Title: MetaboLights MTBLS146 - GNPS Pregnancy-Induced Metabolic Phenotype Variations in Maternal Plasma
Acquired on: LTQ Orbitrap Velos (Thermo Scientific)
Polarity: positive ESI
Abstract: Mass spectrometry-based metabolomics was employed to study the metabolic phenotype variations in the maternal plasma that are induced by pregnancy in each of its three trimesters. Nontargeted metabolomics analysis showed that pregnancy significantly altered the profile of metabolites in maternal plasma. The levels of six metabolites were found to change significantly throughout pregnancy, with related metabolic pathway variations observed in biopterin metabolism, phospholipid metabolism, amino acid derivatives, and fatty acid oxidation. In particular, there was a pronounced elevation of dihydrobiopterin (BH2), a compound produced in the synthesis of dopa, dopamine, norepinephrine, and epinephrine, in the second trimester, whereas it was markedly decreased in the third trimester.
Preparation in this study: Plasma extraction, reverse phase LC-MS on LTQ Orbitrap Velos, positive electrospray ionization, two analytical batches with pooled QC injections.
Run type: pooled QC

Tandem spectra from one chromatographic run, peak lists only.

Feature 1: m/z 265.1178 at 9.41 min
136.156|5.8 147.135|11.8 219.152|11.0 220.168|2.9
223.092|4.1 237.092|4.6 247.236|100.0

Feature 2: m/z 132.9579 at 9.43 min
87.061|12.3 88.069|6.0 88.980|100.0 90.027|3.7
91.108|2.1 101.020|49.7 105.107|20.7 115.081|3.2
119.026|2.1

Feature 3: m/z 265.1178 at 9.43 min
84.086|2.5 130.104|100.0 136.139|3.3 147.129|7.7
219.154|6.8 220.128|2.3 223.049|3.8 237.102|3.9
247.178|70.8

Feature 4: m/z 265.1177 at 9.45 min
129.162|8.8 130.107|47.8 147.114|4.1 219.123|4.0
223.091|2.4 237.060|3.4 247.203|33.5 248.261|100.0

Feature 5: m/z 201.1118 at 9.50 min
101.090|4.1 111.065|24.9 129.052|85.6 147.062|6.8
155.009|4.4 157.041|2.6 165.087|3.0 169.082|6.6
170.994|3.9 173.035|3.2 183.081|100.0 186.167|2.0

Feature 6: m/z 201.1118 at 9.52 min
111.077|27.3 129.088|87.6 147.065|7.3 155.074|5.3
157.066|3.1 159.148|2.3 165.152|2.4 169.060|9.6
171.131|3.7 173.099|3.8 183.073|100.0

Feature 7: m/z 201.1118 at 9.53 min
111.078|27.0 129.079|90.1 144.177|2.4 147.100|6.7
155.069|4.8 157.019|3.9 165.109|2.5 169.058|7.7
173.068|3.4 183.077|100.0

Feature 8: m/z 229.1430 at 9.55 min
83.107|4.0 111.090|5.7 129.103|35.1 141.116|4.6
147.080|41.9 181.107|13.8 183.172|2.2 187.105|3.6
193.149|12.9 197.032|5.8 198.083|2.2 201.079|3.4
211.141|100.0

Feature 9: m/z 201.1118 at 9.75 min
101.134|4.0 111.098|25.7 129.075|88.7 147.053|6.3
155.121|3.6 157.051|2.5 169.071|9.7 171.093|3.1
173.086|4.9 183.103|100.0 184.147|3.5 185.090|3.7

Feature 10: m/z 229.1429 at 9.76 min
101.076|2.8 111.133|6.8 129.102|36.4 141.137|4.3
147.106|43.9 183.090|3.9 185.104|2.8 187.198|2.6
193.120|10.9 197.063|6.1 201.119|2.9 211.168|100.0

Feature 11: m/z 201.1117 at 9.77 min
111.061|28.5 129.033|93.2 145.154|2.1 147.101|7.0
153.134|2.4 155.039|5.6 157.073|4.3 159.123|2.1
165.060|2.8 169.020|11.4 171.039|2.8 173.059|6.4
183.086|100.0 184.101|4.2 185.068|11.5 186.065|2.5

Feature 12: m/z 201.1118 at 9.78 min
101.096|3.7 111.113|27.1 129.060|87.9 145.165|2.0
147.084|4.8 153.176|2.9 155.174|2.6 157.166|2.9
169.096|8.3 170.991|2.0 173.184|5.3 183.135|100.0
185.060|6.6

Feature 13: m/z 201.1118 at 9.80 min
101.064|3.0 111.079|25.8 129.092|82.7 147.095|6.4
153.078|2.3 155.063|3.0 157.071|3.3 169.039|8.4
171.087|2.4 173.186|5.3 183.112|100.0 185.065|8.4

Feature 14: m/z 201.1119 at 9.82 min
111.095|27.7 129.067|93.3 147.098|8.0 153.152|2.0
155.060|4.3 157.009|3.9 158.076|2.2 169.055|10.7
171.124|2.4 173.157|5.7 183.091|100.0 184.063|2.3
185.070|8.5

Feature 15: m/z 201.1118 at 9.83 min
111.085|29.2 129.088|90.2 147.106|6.2 155.062|3.1
157.035|3.2 165.120|3.2 169.058|8.4 171.100|2.6
173.114|4.9 183.097|100.0 185.087|3.8

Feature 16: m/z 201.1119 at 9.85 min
101.083|3.7 111.085|26.4 129.069|88.8 147.108|6.5
155.035|4.9 157.183|3.8 158.153|2.4 159.181|3.1
169.038|8.3 171.050|3.1 173.105|5.1 183.122|100.0

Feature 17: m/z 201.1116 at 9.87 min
101.100|4.1 111.102|30.3 129.073|93.4 145.173|2.7
147.076|7.3 155.090|4.8 159.097|2.2 165.175|2.4
169.047|8.0 171.149|3.2 173.097|5.4 183.099|100.0

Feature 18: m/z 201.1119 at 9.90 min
101.095|4.0 111.052|25.9 129.046|89.9 147.068|6.3
155.044|5.1 157.009|3.3 159.082|2.0 169.030|7.3
171.021|3.5 173.073|8.3 183.067|100.0

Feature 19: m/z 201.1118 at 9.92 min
111.113|27.0 129.069|88.8 145.124|2.1 147.098|6.8
155.066|6.5 157.055|3.7 159.160|3.6 165.210|2.7
169.082|9.8 170.972|3.4 173.077|10.6 183.096|100.0

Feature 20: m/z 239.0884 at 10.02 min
88.098|4.9 112.119|7.1 131.154|100.0 133.115|9.7
151.152|4.7 157.205|5.1 179.178|10.6 182.147|20.9
183.114|10.5 193.089|14.5 194.116|9.7 195.049|21.2
196.989|8.9 203.208|7.9 207.072|84.3 209.150|5.1
210.162|4.3 211.152|25.6 220.176|7.4 221.130|62.8
222.151|4.7 224.133|4.4

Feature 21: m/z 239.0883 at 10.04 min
88.086|6.6 141.125|5.9 175.185|7.3 177.071|7.5
179.191|14.1 181.158|7.6 182.126|33.3 183.071|12.1
192.103|7.7 193.085|15.5 194.213|12.2 195.081|21.7
197.033|17.8 203.233|10.6 207.100|100.0 209.086|6.8
210.207|10.3 211.172|32.6 220.168|8.9 221.147|92.8
224.136|5.7 225.121|5.6

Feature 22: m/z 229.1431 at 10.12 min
83.072|5.3 101.115|2.8 111.092|6.2 129.102|33.9
141.043|4.3 147.007|36.8 183.130|2.3 184.817|2.7
187.075|2.7 193.072|10.7 197.077|10.6 198.949|2.4
201.190|3.2 202.090|4.0 211.085|100.0 212.173|2.1

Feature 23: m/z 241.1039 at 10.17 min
131.059|19.9 152.099|9.2 155.118|8.3 171.190|14.8
181.042|15.3 183.146|8.5 185.170|14.1 195.122|28.2
197.057|16.2 198.211|15.7 199.145|17.1 205.188|21.3
208.072|10.0 209.084|98.5 211.033|11.8 212.089|12.3
213.091|48.6 222.120|12.0 223.092|100.0 225.069|11.9
226.128|16.2 241.107|11.9

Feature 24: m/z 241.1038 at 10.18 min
131.109|9.1 163.110|7.7 179.060|23.0 180.090|50.9
181.111|40.7 183.099|6.9 185.093|7.4 194.100|27.5
195.132|35.4 196.998|28.7 199.146|7.9 205.157|10.8
208.154|9.6 209.065|95.4 211.083|12.4 212.136|9.9
213.044|37.4 222.090|41.8 223.152|100.0 225.095|14.8
226.097|21.6 227.083|10.0

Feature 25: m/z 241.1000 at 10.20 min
131.161|3.6 178.071|2.6 179.104|39.7 180.081|100.0
181.087|53.8 193.089|18.4 194.096|65.1 195.099|39.0
197.058|29.9 198.155|2.6 199.114|2.9 205.169|4.2
209.121|26.7 211.104|3.9 212.170|3.3 213.070|12.8
221.156|10.6 222.135|95.9 223.137|87.5 224.186|3.9
225.101|3.3 226.113|4.3

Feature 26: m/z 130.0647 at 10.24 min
56.059|3.3 74.079|79.5 84.095|100.0 85.061|8.1
86.106|14.8 87.081|28.8 91.096|2.4 98.090|15.8
101.039|7.7 103.081|16.7 112.100|29.4 113.133|17.9
121.132|2.5

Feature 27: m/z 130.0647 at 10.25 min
70.103|3.8 74.089|52.7 84.081|100.0 87.030|34.2
99.089|6.8 101.123|2.7 102.081|21.5 111.126|3.8
112.115|25.3 113.096|8.6

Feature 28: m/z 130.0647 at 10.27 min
70.093|3.7 74.066|62.3 84.057|100.0 85.081|13.9
86.086|15.9 87.064|38.8 91.069|3.0 95.061|2.4
99.109|6.6 100.070|3.0 101.041|8.3 103.141|12.0
112.065|15.1 113.150|11.0 114.897|4.8

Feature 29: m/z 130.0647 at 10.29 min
82.969|2.7 84.070|100.0 86.063|10.5 86.996|40.3
98.119|13.5 100.068|4.3 101.020|3.2 103.114|7.9

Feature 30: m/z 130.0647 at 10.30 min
74.035|60.9 84.101|100.0 85.073|9.8 86.061|16.5
87.007|41.1 97.009|4.5 98.059|13.2 99.096|6.4
101.039|7.3 102.109|32.7 112.088|23.0 115.994|2.2

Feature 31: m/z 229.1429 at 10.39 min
85.092|2.2 111.138|6.5 129.102|30.8 141.144|3.5
147.011|44.8 183.177|2.4 187.186|4.8 193.096|10.0
197.061|5.9 201.146|4.0 202.173|2.4 211.125|100.0
212.151|2.6

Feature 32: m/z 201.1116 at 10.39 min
101.058|3.5 111.065|27.3 129.054|90.7 145.192|3.6
147.102|5.9 155.113|2.4 159.132|2.6 165.183|2.2
169.067|4.9 173.054|6.4 183.077|100.0

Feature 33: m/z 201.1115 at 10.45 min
111.039|24.5 129.041|87.7 145.099|2.4 147.095|7.1
153.077|2.1 159.097|4.3 165.085|3.0 169.048|4.5
173.165|4.9 183.078|100.0

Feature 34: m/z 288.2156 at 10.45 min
85.062|31.7 127.156|17.4 144.136|2.3 229.163|100.0

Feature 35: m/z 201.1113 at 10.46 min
101.124|2.9 111.034|25.1 129.047|91.1 145.162|2.7
147.076|6.7 155.168|2.3 159.187|4.7 165.075|2.7
169.060|5.8 173.173|5.4 183.099|100.0 184.065|3.1

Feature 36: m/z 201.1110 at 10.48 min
101.029|4.4 111.123|25.6 129.059|86.2 145.193|2.7
147.055|7.1 153.072|3.0 155.122|2.4 157.143|2.6
159.209|3.8 169.169|6.5 171.054|2.2 173.130|6.7
183.078|100.0 183.985|2.1

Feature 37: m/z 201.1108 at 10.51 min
101.139|2.7 111.106|25.3 129.067|87.4 145.124|2.3
147.101|4.4 155.168|2.8 157.087|2.4 159.160|3.6
165.155|2.4 169.130|6.9 171.107|2.4 173.157|8.0
183.086|100.0 184.081|2.3

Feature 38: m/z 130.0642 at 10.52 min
85.089|36.3 87.086|100.0 88.111|20.3 91.108|2.9
97.047|3.4 99.058|18.7 101.108|8.0 103.086|6.9

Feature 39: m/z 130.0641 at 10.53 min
84.093|100.0 85.052|17.6 86.055|12.2 87.059|17.4
88.110|23.0 91.081|2.3 113.145|15.6

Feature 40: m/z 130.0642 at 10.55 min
85.110|25.7 87.097|100.0 98.127|22.8 100.064|3.9
112.133|64.4

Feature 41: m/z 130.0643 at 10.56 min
84.114|100.0 85.090|13.4 86.077|5.5 87.080|31.8
99.071|3.8 101.047|9.6 102.134|30.0 110.113|2.6
115.053|2.6

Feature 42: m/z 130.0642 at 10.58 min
73.068|3.6 84.057|100.0 85.054|13.5 85.987|14.8
87.060|35.0 101.071|5.6 102.141|27.6 112.082|25.2

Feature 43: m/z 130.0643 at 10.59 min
59.080|7.8 73.099|4.7 83.098|6.2 86.113|48.8
87.079|100.0 97.059|7.3 98.098|33.8 112.147|34.9
113.104|12.3

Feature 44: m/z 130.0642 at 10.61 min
70.059|12.2 85.107|15.4 87.045|100.0 97.115|10.6
99.032|14.3 100.140|4.0 101.104|17.5 102.017|50.4
110.130|6.2

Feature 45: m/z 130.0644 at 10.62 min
57.015|6.6 70.986|2.4 72.020|3.3 84.092|100.0
85.052|22.8 86.009|22.2 87.057|76.3 88.107|27.2
99.123|8.8 100.013|2.4 101.025|7.7 103.107|4.4
112.031|25.3 114.085|4.4 116.137|5.4

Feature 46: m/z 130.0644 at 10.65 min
72.098|2.1 84.119|100.0 86.111|21.3 87.029|75.0
99.136|10.7 100.081|2.4 101.051|3.9 113.053|18.3
113.996|2.5

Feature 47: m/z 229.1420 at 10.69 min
88.101|20.9 101.140|2.6 111.083|7.3 129.104|34.9
141.161|3.8 147.113|46.1 183.108|4.3 185.198|3.2
187.139|8.7 193.240|10.9 197.064|8.0 199.108|3.1
201.129|5.7 211.163|100.0

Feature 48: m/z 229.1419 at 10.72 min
117.076|2.4 129.104|40.8 135.151|2.5 141.112|4.2
147.031|46.6 159.138|3.2 173.190|3.2 183.088|2.0
184.217|2.4 185.190|3.3 186.088|3.3 187.160|7.1
193.134|9.1 197.155|8.4 199.105|2.0 201.164|8.7
211.125|100.0 212.201|3.5

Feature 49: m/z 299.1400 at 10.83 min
198.104|5.2 210.145|2.1 211.146|4.9 212.127|4.4
225.137|3.3 226.165|6.9 227.190|2.7 238.171|7.4
239.169|12.1 240.170|14.9 253.238|3.9 254.216|17.3
255.195|9.9 256.168|6.1 257.201|11.5 269.230|3.1
270.243|2.0 271.215|100.0 272.166|5.8 281.176|7.1
282.165|16.2 284.198|26.1

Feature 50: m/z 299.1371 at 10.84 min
198.118|4.5 211.119|4.4 212.134|3.7 225.163|4.2
226.201|8.2 227.161|3.6 238.187|7.4 239.179|12.5
240.178|16.2 253.223|4.1 254.201|15.5 255.217|8.9
256.197|6.1 257.193|11.5 269.220|3.2 270.253|2.1
271.215|100.0 272.170|6.4 281.204|6.4 282.162|16.1
284.202|26.5

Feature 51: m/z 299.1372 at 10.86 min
198.106|5.7 211.131|4.7 212.150|5.3 225.121|4.5
226.139|8.1 227.182|4.2 238.176|7.9 239.153|14.7
240.168|19.0 253.176|4.6 254.169|17.6 255.205|12.2
256.196|6.3 257.184|14.5 269.159|3.6 271.210|100.0
272.195|8.0 281.234|7.0 282.198|16.2 283.224|2.8
284.176|27.8 285.154|3.6

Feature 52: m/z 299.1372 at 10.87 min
198.126|4.8 211.149|4.6 212.169|6.4 225.146|5.9
226.151|9.8 227.170|4.0 238.181|6.1 239.188|15.5
240.179|18.9 253.205|4.6 254.207|17.6 255.217|13.0
256.226|6.7 257.191|13.5 269.206|4.0 271.234|100.0
272.208|11.6 281.236|7.3 282.191|15.8 283.216|2.9
284.207|26.5 285.205|3.0

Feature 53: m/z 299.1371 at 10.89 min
198.111|6.6 211.155|5.9 212.132|7.2 225.120|6.2
226.147|14.3 227.139|6.5 238.182|7.0 239.184|18.4
240.157|24.5 241.154|3.2 253.232|5.6 254.198|15.5
255.212|17.4 256.168|7.5 257.189|18.5 269.195|4.0
271.202|100.0 272.185|12.5 281.225|8.7 282.180|14.5
284.182|28.3 285.184|4.7

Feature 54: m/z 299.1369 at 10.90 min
198.130|6.6 211.145|5.8 212.175|8.8 225.130|7.8
226.150|18.8 227.154|7.7 238.147|7.3 239.156|21.7
240.174|29.0 241.204|3.2 253.205|7.1 254.184|15.3
255.222|21.6 256.227|7.5 257.201|21.7 269.186|5.0
271.224|100.0 272.201|15.4 281.262|12.5 282.213|15.1
284.200|26.7 285.167|4.0

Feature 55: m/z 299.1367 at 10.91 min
198.115|6.6 211.160|5.2 212.152|10.8 225.162|10.6
226.157|19.0 227.199|7.9 238.195|6.7 239.186|25.1
240.182|26.9 241.189|3.6 253.202|8.1 254.233|14.4
255.237|27.2 256.184|7.3 257.221|23.4 269.251|5.8
271.242|100.0 272.226|15.0 281.228|12.2 282.197|15.3
284.215|30.1 285.215|3.6

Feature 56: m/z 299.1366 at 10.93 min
197.160|3.8 198.110|6.3 211.102|5.6 212.157|10.8
225.107|9.5 226.133|23.3 227.155|10.0 238.175|5.9
239.149|28.1 240.187|26.6 241.190|4.8 253.191|7.7
254.206|12.5 255.221|27.4 256.189|9.5 257.188|25.3
269.140|4.7 271.214|100.0 272.181|12.3 281.219|16.5
282.181|15.4 284.194|28.9

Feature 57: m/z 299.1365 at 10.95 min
197.164|5.0 198.113|6.2 211.140|7.5 212.193|11.2
225.164|10.3 226.160|23.6 227.152|12.2 238.189|6.3
239.177|29.6 240.191|31.4 253.217|7.5 254.197|12.8
255.208|31.5 256.213|11.0 257.193|24.6 269.194|7.9
271.231|100.0 272.263|15.3 281.236|21.6 282.230|17.4
284.203|29.2 285.173|5.7

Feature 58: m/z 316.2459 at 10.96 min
144.158|2.2 155.133|17.8 256.237|2.8 257.238|100.0
258.147|2.8 270.232|4.4 271.113|7.4 284.197|3.4
288.242|4.6 289.153|2.4 298.274|10.0 299.237|8.5

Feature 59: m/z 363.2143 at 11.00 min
121.158|12.5 209.210|4.5 223.205|5.9 225.196|5.1
239.254|5.0 241.259|8.8 243.267|4.6 249.267|8.9
251.266|8.4 263.289|5.4 267.300|28.3 269.295|14.9
279.314|7.8 281.275|16.7 285.271|5.7 291.273|17.8
297.293|21.6 299.318|6.4 309.320|66.7 315.308|7.6
327.303|100.0 345.317|57.3

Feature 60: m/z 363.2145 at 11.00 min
121.132|10.9 209.143|4.5 223.175|5.4 225.187|5.0
241.224|9.1 249.245|7.6 251.219|8.2 263.249|4.5
267.251|26.9 269.255|15.3 279.256|7.7 281.252|18.0
285.262|5.7 291.286|16.9 297.288|18.6 299.277|6.1
309.294|65.8 315.305|6.4 327.287|100.0 327.910|4.4
345.300|57.8 363.219|11.2

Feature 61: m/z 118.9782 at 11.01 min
87.007|12.8 88.960|100.0 90.065|3.5 91.087|11.0
105.072|3.3

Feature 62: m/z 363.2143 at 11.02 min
121.084|10.8 201.201|3.7 209.141|4.2 223.161|4.8
225.170|4.8 239.242|4.0 241.287|7.5 249.225|7.2
251.214|7.5 263.289|4.3 267.238|25.6 269.249|13.0
279.249|7.8 281.250|14.6 285.268|5.6 291.237|18.1
297.250|20.3 299.252|5.9 309.275|57.7 315.245|8.4
327.279|100.0 345.267|56.3

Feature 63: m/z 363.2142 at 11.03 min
121.117|10.0 147.161|4.6 175.158|3.5 187.171|3.7
223.217|4.8 225.198|5.2 241.238|7.2 249.270|7.6
251.259|7.0 263.286|4.7 267.251|25.7 269.278|15.2
281.254|16.8 285.271|4.0 291.273|16.4 297.299|22.6
299.316|7.3 309.298|61.9 315.302|6.7 327.262|100.0
327.942|4.4 345.335|53.9
